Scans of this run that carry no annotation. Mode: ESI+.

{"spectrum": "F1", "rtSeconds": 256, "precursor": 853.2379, "peaks": [[80.055, 15], [87.046, 30], [89.061, 79], [102.069, 33], [113.061, 9], [117.090, 15], [124.081, 38], [131.066, 12], [133.084, 100], [146.094, 26], [155.098, 21], [159.098, 9], [161.116, 9], [166.089, 9], [168.104, 15], [175.099, 13], [177.111, 84], [188.101, 14], [199.124, 30], [221.134, 45], [232.125, 10], [243.148, 31], [265.162, 21], [283.169, 9], [309.185, 10], [851.487, 10], [851.737, 13], [853.236, 50]]}

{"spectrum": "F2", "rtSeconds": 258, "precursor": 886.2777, "peaks": [[80.056, 7], [87.045, 23], [89.060, 73], [102.068, 13], [117.089, 12], [124.080, 20], [131.067, 11], [133.085, 100], [134.088, 6], [146.091, 22], [155.096, 13], [161.116, 7], [168.106, 8], [175.092, 12], [177.109, 73], [188.099, 6], [190.117, 13], [199.122, 19], [221.135, 40], [243.148, 22], [254.140, 7], [265.161, 22], [287.171, 9], [309.184, 14], [315.186, 7], [353.212, 10], [397.246, 8], [884.763, 10]]}

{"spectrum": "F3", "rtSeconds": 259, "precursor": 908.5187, "peaks": [[80.057, 7], [87.045, 13], [89.059, 53], [102.067, 15], [117.090, 9], [124.080, 29], [131.065, 11], [133.085, 100], [146.091, 15], [155.100, 7], [168.104, 11], [175.094, 12], [177.109, 62], [199.120, 15], [221.136, 48], [232.126, 8], [243.150, 16], [251.076, 8], [265.161, 28], [283.173, 7], [287.174, 10], [309.184, 10], [905.530, 7], [905.767, 7], [906.036, 7], [906.757, 7], [906.966, 7], [908.517, 49]]}

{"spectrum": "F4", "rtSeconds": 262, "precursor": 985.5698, "peaks": [[80.055, 10], [87.046, 16], [89.058, 81], [113.058, 10], [117.087, 10], [124.078, 18], [131.068, 14], [133.082, 100], [146.090, 17], [155.095, 9], [177.106, 58], [199.119, 13], [221.130, 39], [234.143, 10], [243.143, 17], [265.155, 33], [309.183, 10], [353.207, 10], [441.240, 9], [485.274, 11], [492.517, 13], [529.320, 11], [974.291, 11], [982.814, 15], [983.050, 14], [983.311, 14], [983.792, 23], [984.040, 10]]}

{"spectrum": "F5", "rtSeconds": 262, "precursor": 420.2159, "peaks": [[81.111, 3], [130.060, 12], [146.094, 4], [165.060, 3], [166.080, 27], [167.081, 6], [180.096, 4], [186.128, 4], [204.021, 4], [206.071, 4], [207.086, 3], [220.091, 6], [221.100, 9], [222.102, 6], [235.108, 9], [236.126, 6], [277.072, 3], [278.030, 4], [286.939, 4], [291.157, 13], [295.134, 100], [296.140, 12], [303.155, 6], [354.141, 3], [357.228, 3], [360.335, 3], [401.305, 5], [415.076, 4]]}

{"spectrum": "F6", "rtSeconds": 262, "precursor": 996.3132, "peaks": [[80.054, 14], [87.042, 16], [89.059, 57], [102.064, 12], [117.088, 11], [124.078, 20], [133.080, 100], [134.085, 12], [146.091, 14], [155.093, 10], [175.090, 10], [177.103, 46], [221.135, 16], [235.790, 11], [239.145, 10], [243.145, 18], [265.161, 31], [278.078, 11], [287.138, 15], [309.188, 19], [353.172, 13], [598.144, 10], [604.862, 11], [824.917, 10], [943.144, 11], [985.544, 10], [993.336, 13], [993.803, 17]]}

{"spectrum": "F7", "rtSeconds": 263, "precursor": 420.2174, "peaks": [[130.063, 12], [131.065, 4], [133.081, 3], [143.075, 3], [166.082, 27], [180.092, 7], [221.097, 4], [222.106, 4], [234.112, 3], [235.116, 3], [235.262, 3], [236.124, 9], [260.129, 3], [280.111, 3], [291.163, 28], [292.166, 3], [295.134, 100], [295.238, 3], [296.138, 25], [303.164, 8], [358.391, 3], [362.235, 3], [373.194, 4], [382.053, 3], [383.295, 11], [401.289, 7], [402.289, 7], [418.211, 4]]}

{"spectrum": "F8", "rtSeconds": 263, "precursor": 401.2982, "peaks": [[137.059, 12], [167.090, 10], [168.092, 9], [170.998, 8], [181.987, 12], [190.950, 9], [198.141, 9], [204.970, 8], [223.142, 8], [244.863, 9], [264.901, 9], [269.134, 8], [274.971, 10], [275.189, 8], [287.968, 8], [292.917, 11], [297.207, 8], [310.157, 8], [315.130, 10], [323.090, 8], [328.195, 9], [364.006, 13], [380.929, 11], [381.988, 8], [383.280, 44], [385.270, 10], [385.296, 8], [401.298, 100]]}

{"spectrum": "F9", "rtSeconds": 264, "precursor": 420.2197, "peaks": [[102.067, 4], [129.091, 3], [130.061, 20], [130.996, 3], [131.062, 2], [166.081, 13], [167.083, 4], [180.097, 11], [206.130, 2], [221.103, 3], [235.118, 8], [236.121, 3], [248.131, 2], [280.111, 4], [291.131, 2], [291.163, 24], [292.166, 5], [295.137, 100], [296.100, 3], [296.140, 21], [297.141, 4], [303.126, 2], [303.161, 5], [304.171, 2], [319.322, 2], [331.203, 2], [383.287, 2], [401.294, 7]]}

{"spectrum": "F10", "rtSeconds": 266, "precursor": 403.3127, "peaks": [[81.074, 3], [93.068, 4], [129.087, 10], [131.081, 4], [145.097, 6], [159.113, 6], [161.126, 4], [175.146, 4], [185.124, 4], [201.159, 6], [212.150, 3], [213.160, 4], [214.158, 3], [215.177, 5], [227.173, 8], [239.176, 5], [241.195, 4], [253.188, 6], [255.203, 7], [293.219, 4], [323.271, 5], [349.280, 3], [350.287, 3], [367.294, 18], [385.303, 100], [386.303, 21], [387.302, 3], [403.310, 36]]}

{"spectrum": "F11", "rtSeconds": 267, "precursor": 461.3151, "peaks": [[89.060, 3], [111.041, 3], [137.070, 4], [144.071, 3], [173.079, 3], [179.177, 4], [213.005, 4], [283.185, 3], [324.094, 3], [343.171, 3], [347.103, 5], [359.978, 4], [361.161, 3], [364.163, 3], [383.695, 3], [386.033, 3], [394.933, 3], [403.029, 3], [413.085, 3], [427.235, 4], [431.976, 4], [439.242, 4], [447.140, 3], [458.312, 5], [458.798, 6], [459.255, 6], [459.311, 9], [461.316, 100]]}

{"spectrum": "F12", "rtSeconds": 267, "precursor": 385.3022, "peaks": [[101.061, 8], [105.066, 13], [107.085, 13], [119.087, 14], [129.091, 11], [130.055, 9], [133.102, 7], [145.099, 13], [159.114, 12], [173.127, 17], [187.148, 10], [201.158, 10], [212.123, 9], [213.155, 16], [253.180, 9], [264.868, 7], [282.870, 8], [303.258, 8], [331.001, 9], [342.063, 9], [344.202, 7], [349.284, 9], [352.944, 9], [365.306, 9], [367.291, 23], [383.251, 16], [383.347, 13], [385.306, 100]]}

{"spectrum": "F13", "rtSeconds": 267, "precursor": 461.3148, "peaks": [[80.056, 6], [81.067, 6], [89.063, 5], [102.052, 6], [109.066, 5], [109.100, 7], [147.043, 6], [170.937, 5], [199.089, 7], [235.998, 6], [247.957, 7], [264.914, 6], [265.148, 6], [284.928, 5], [302.889, 6], [310.940, 8], [314.135, 5], [374.754, 5], [375.870, 6], [383.098, 10], [386.839, 5], [410.279, 6], [413.272, 7], [432.939, 6], [442.255, 10], [442.466, 7], [459.307, 5], [461.316, 100]]}

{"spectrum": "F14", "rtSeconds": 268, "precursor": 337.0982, "peaks": [[84.085, 5], [99.088, 5], [106.069, 5], [116.051, 4], [117.994, 6], [133.061, 4], [136.075, 5], [146.029, 8], [157.036, 7], [158.085, 5], [170.046, 5], [177.031, 6], [180.103, 4], [184.109, 5], [198.138, 4], [220.835, 5], [271.919, 7], [285.901, 7], [293.176, 4], [294.114, 6], [302.140, 5], [321.207, 6], [323.999, 6], [324.154, 11], [324.842, 4], [331.057, 7], [332.199, 6], [337.096, 100]]}

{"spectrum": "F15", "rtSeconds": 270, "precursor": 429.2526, "peaks": [[87.045, 3], [95.091, 4], [157.083, 3], [159.010, 3], [159.105, 3], [171.123, 4], [207.050, 5], [210.109, 3], [235.163, 4], [239.169, 3], [245.151, 5], [268.983, 3], [272.117, 3], [274.237, 4], [280.129, 3], [318.193, 4], [321.066, 4], [323.991, 3], [325.736, 4], [362.355, 4], [383.995, 4], [387.006, 4], [387.192, 4], [392.091, 4], [405.830, 5], [410.977, 4], [426.743, 3], [429.256, 100]]}

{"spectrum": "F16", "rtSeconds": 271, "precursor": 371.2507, "peaks": [[101.062, 4], [133.100, 6], [141.088, 4], [161.133, 5], [183.117, 9], [185.130, 5], [199.143, 4], [200.153, 5], [209.127, 5], [213.163, 6], [229.912, 4], [237.160, 6], [239.174, 7], [240.177, 6], [241.192, 4], [245.149, 10], [254.196, 8], [259.166, 6], [273.179, 8], [288.980, 4], [335.222, 4], [337.247, 9], [348.826, 4], [353.242, 19], [354.249, 6], [355.256, 53], [356.259, 8], [371.252, 100]]}

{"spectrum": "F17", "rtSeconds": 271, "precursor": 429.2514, "peaks": [[121.100, 19], [134.977, 21], [174.087, 17], [202.036, 19], [232.904, 21], [237.158, 21], [247.171, 19], [261.016, 21], [266.089, 19], [300.146, 25], [309.054, 20], [310.281, 23], [311.105, 19], [312.171, 21], [318.090, 19], [329.102, 24], [347.133, 18], [349.178, 24], [354.076, 19], [355.254, 37], [356.255, 34], [371.206, 21], [372.837, 22], [373.268, 19], [385.467, 36], [415.314, 19], [427.013, 20], [429.257, 100]]}

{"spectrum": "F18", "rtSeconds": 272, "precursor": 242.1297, "peaks": [[81.072, 15], [85.107, 10], [103.057, 10], [130.037, 8], [132.087, 14], [152.064, 8], [160.118, 7], [162.108, 10], [165.093, 8], [170.075, 9], [177.079, 11], [183.086, 10], [191.105, 18], [192.086, 11], [194.094, 7], [196.092, 10], [196.120, 8], [203.095, 23], [206.113, 8], [206.260, 8], [209.045, 12], [215.115, 22], [218.972, 7], [223.108, 8], [224.070, 12], [224.124, 77], [233.123, 100], [242.130, 43]]}

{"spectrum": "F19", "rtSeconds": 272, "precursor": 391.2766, "peaks": [[105.068, 7], [133.100, 6], [145.100, 7], [147.109, 6], [159.110, 7], [161.129, 5], [171.114, 5], [173.129, 5], [175.112, 7], [175.145, 7], [181.118, 5], [185.124, 13], [187.109, 6], [195.132, 7], [196.133, 4], [197.125, 4], [199.152, 8], [213.166, 7], [214.167, 5], [233.150, 4], [259.166, 6], [337.243, 7], [355.256, 100], [356.226, 6], [356.261, 29], [369.708, 5], [373.268, 18], [391.275, 8]]}

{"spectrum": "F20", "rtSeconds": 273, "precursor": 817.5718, "peaks": [[122.109, 8], [134.094, 8], [187.019, 7], [199.136, 11], [207.788, 10], [211.146, 11], [241.805, 8], [259.160, 9], [355.255, 100], [356.263, 43], [357.259, 10], [373.267, 53], [374.279, 16], [391.281, 17], [424.184, 7], [523.210, 8], [528.625, 7], [612.354, 13], [631.594, 7], [640.263, 9], [665.977, 9], [666.372, 9], [755.181, 11], [769.413, 8], [793.901, 7], [800.539, 13], [806.523, 10], [817.569, 35]]}

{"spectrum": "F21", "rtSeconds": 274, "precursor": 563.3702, "peaks": [[80.055, 8], [85.032, 3], [89.059, 13], [99.989, 3], [102.066, 4], [124.078, 8], [133.082, 8], [166.083, 4], [168.104, 4], [177.115, 7], [190.118, 5], [199.121, 4], [221.134, 4], [235.774, 4], [240.109, 4], [271.151, 4], [291.951, 5], [295.832, 5], [311.836, 4], [348.167, 4], [364.184, 4], [432.837, 6], [444.471, 4], [459.278, 4], [479.221, 4], [504.287, 6], [538.104, 4], [563.367, 100]]}

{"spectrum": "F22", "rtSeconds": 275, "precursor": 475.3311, "peaks": [[89.059, 4], [175.151, 4], [195.136, 4], [227.064, 3], [228.043, 4], [238.107, 5], [255.005, 3], [260.038, 4], [270.119, 4], [280.942, 5], [318.094, 4], [363.653, 5], [366.923, 3], [370.995, 4], [371.097, 4], [374.141, 4], [375.285, 3], [387.205, 3], [388.007, 3], [420.770, 3], [427.343, 4], [439.782, 3], [455.281, 3], [456.433, 4], [470.039, 4], [472.831, 5], [473.319, 13], [475.332, 100]]}

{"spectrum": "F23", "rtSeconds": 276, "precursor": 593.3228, "peaks": [[80.059, 10], [124.075, 12], [133.083, 27], [144.076, 12], [146.090, 15], [164.067, 8], [168.112, 8], [180.097, 100], [181.101, 8], [217.077, 9], [243.141, 9], [248.887, 8], [301.146, 31], [303.165, 86], [304.167, 28], [343.160, 20], [344.162, 8], [345.171, 8], [352.181, 9], [353.171, 8], [467.978, 8], [468.240, 12], [537.247, 8], [538.814, 9], [555.254, 10], [573.269, 15], [591.305, 28], [593.331, 18]]}

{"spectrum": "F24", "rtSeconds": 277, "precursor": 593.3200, "peaks": [[89.062, 15], [124.077, 21], [133.081, 17], [136.078, 12], [146.093, 32], [164.070, 24], [166.086, 12], [180.098, 100], [181.106, 20], [199.124, 19], [211.029, 15], [215.211, 15], [221.134, 17], [252.270, 17], [303.162, 72], [304.165, 33], [343.160, 62], [344.169, 19], [421.135, 14], [447.244, 14], [468.256, 15], [469.241, 16], [511.197, 19], [514.939, 15], [521.017, 14], [573.279, 30], [591.025, 14], [591.313, 41]]}

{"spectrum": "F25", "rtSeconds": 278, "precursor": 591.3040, "peaks": [[89.060, 8], [124.079, 18], [138.089, 7], [140.066, 5], [147.118, 4], [164.068, 6], [166.083, 6], [177.104, 5], [180.099, 97], [181.102, 9], [199.122, 6], [243.156, 3], [281.063, 4], [301.146, 30], [302.148, 6], [303.163, 100], [304.169, 13], [343.156, 22], [344.165, 16], [413.223, 3], [466.224, 12], [466.264, 4], [468.247, 10], [468.672, 4], [469.251, 4], [511.199, 5], [573.278, 5], [589.286, 6]]}

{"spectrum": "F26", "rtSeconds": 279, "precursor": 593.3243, "peaks": [[89.060, 3], [121.087, 2], [124.075, 6], [133.086, 4], [144.072, 2], [164.067, 6], [165.068, 2], [177.105, 3], [180.098, 82], [181.101, 11], [182.104, 3], [211.118, 3], [219.110, 2], [225.130, 2], [285.155, 2], [301.148, 25], [302.156, 5], [303.164, 100], [304.168, 14], [343.157, 18], [344.161, 14], [466.228, 8], [468.241, 19], [469.246, 7], [573.276, 2], [590.917, 2], [591.311, 10], [593.322, 18]]}

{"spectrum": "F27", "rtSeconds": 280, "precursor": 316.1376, "peaks": [[124.072, 20], [130.051, 7], [149.057, 19], [150.062, 7], [166.052, 7], [168.051, 9], [180.098, 100], [180.129, 11], [181.099, 18], [194.119, 8], [197.185, 7], [204.019, 17], [217.015, 9], [222.038, 21], [230.893, 7], [235.058, 7], [240.053, 38], [241.045, 10], [242.063, 11], [246.151, 8], [255.092, 7], [258.059, 15], [259.182, 10], [292.138, 7], [300.151, 10], [301.153, 17], [303.164, 40], [304.171, 15]]}

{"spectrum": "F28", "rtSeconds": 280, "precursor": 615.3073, "peaks": [[87.047, 11], [133.084, 14], [144.083, 9], [146.056, 10], [172.940, 12], [180.097, 17], [190.949, 14], [201.159, 9], [202.079, 19], [218.900, 10], [236.980, 12], [303.171, 13], [313.142, 63], [323.129, 9], [325.147, 47], [326.149, 12], [395.220, 25], [405.927, 9], [413.233, 23], [414.234, 9], [490.211, 9], [493.187, 21], [511.192, 55], [529.209, 23], [553.236, 11], [612.519, 10], [613.290, 41], [615.305, 100]]}

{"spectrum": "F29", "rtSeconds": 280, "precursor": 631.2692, "peaks": [[89.061, 15], [133.083, 35], [134.095, 10], [206.047, 14], [223.038, 14], [224.055, 19], [234.141, 10], [258.024, 11], [303.146, 15], [329.112, 16], [344.119, 12], [345.093, 10], [347.122, 48], [359.116, 21], [365.129, 48], [382.111, 15], [387.133, 10], [401.132, 20], [401.907, 10], [411.189, 10], [504.175, 12], [506.195, 13], [508.208, 15], [509.159, 14], [572.220, 10], [628.238, 17], [629.254, 51], [631.273, 100]]}

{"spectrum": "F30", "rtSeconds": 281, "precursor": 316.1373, "peaks": [[124.072, 15], [134.100, 6], [149.056, 50], [166.081, 10], [168.033, 6], [177.004, 8], [178.043, 8], [179.082, 7], [180.099, 100], [181.102, 7], [192.062, 8], [197.067, 6], [210.036, 6], [216.078, 7], [217.089, 6], [224.056, 12], [240.046, 29], [243.113, 7], [245.840, 6], [246.151, 5], [255.157, 17], [263.033, 8], [274.095, 6], [301.150, 10], [303.161, 16], [304.173, 10], [305.179, 9], [306.080, 7]]}

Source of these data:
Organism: Homo sapiens
Instrument: impact
This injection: extract: ethanol-water (9:1); clinical group: healthy; method: C18 reverse phase, ESI positive, Maxis Impact HD; time: day 18; material: feces
Title: Malawi Legume Study
